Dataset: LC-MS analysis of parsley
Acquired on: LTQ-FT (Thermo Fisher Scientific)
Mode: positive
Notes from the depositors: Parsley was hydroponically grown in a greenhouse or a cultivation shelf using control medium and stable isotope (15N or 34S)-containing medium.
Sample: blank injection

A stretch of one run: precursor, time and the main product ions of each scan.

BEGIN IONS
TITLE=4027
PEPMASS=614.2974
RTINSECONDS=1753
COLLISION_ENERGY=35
596.3600 999
597.4330 802
595.4090 788
546.3826 688
589.8889 568
598.2759 411
571.2043 375
356.2097 357
387.8605 287
583.8126 281
END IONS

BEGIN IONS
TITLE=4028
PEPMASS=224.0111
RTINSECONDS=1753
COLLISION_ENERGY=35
182.9246 999
153.0995 318
207.9930 271
207.1418 193
206.1525 188
200.7619 88
205.0854 86
196.0177 42
END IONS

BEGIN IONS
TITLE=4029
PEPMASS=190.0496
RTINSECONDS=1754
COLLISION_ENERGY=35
149.0194 999
172.0130 710
162.1581 49
174.9388 49
147.8986 44
166.9136 44
END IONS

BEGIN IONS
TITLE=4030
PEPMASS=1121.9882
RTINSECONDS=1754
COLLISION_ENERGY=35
990.1130 999
890.1356 300
878.1456 298
778.2261 154
879.1654 90
991.2330 73
766.1797 61
790.3007 52
856.2415 48
554.0441 47
END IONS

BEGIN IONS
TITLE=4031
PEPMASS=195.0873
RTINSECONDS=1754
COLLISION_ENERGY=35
138.0497 999
177.0987 154
89.0184 119
133.0185 117
150.9749 71
154.0000 48
END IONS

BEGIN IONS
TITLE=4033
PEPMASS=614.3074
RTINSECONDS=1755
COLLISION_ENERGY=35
595.9507 999
579.2895 603
524.7306 346
516.0605 152
590.5942 130
568.3938 111
555.5502 92
601.4532 92
177.0155 80
572.9018 79
END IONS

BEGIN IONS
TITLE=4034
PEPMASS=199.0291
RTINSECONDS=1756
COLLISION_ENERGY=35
157.9684 999
97.0469 371
83.0770 318
111.0591 273
121.0288 225
107.0722 218
95.1285 207
68.9686 199
81.0982 198
93.0437 150
END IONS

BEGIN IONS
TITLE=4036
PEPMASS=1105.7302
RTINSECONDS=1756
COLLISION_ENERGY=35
1091.0577 999
980.5176 651
860.9768 281
983.0701 168
END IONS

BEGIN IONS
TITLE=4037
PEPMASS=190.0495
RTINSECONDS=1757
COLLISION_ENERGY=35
148.9025 999
171.8808 569
175.0720 63
166.9975 57
146.0662 49
END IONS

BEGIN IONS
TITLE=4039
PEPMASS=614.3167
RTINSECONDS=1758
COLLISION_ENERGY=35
603.0667 999
597.4594 337
570.4744 216
540.4378 201
567.6891 177
595.6390 173
504.6994 154
484.3616 147
586.7379 145
569.1459 137
END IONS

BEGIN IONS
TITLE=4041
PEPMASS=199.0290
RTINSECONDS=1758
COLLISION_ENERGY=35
158.0160 999
97.0446 413
82.9774 409
111.0381 288
107.0138 249
80.9598 237
69.0475 231
92.9712 189
121.0056 188
100.0574 153
END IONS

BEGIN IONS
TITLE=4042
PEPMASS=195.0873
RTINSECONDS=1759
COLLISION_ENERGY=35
137.9974 999
133.0662 146
177.1195 138
89.0083 106
151.0876 59
END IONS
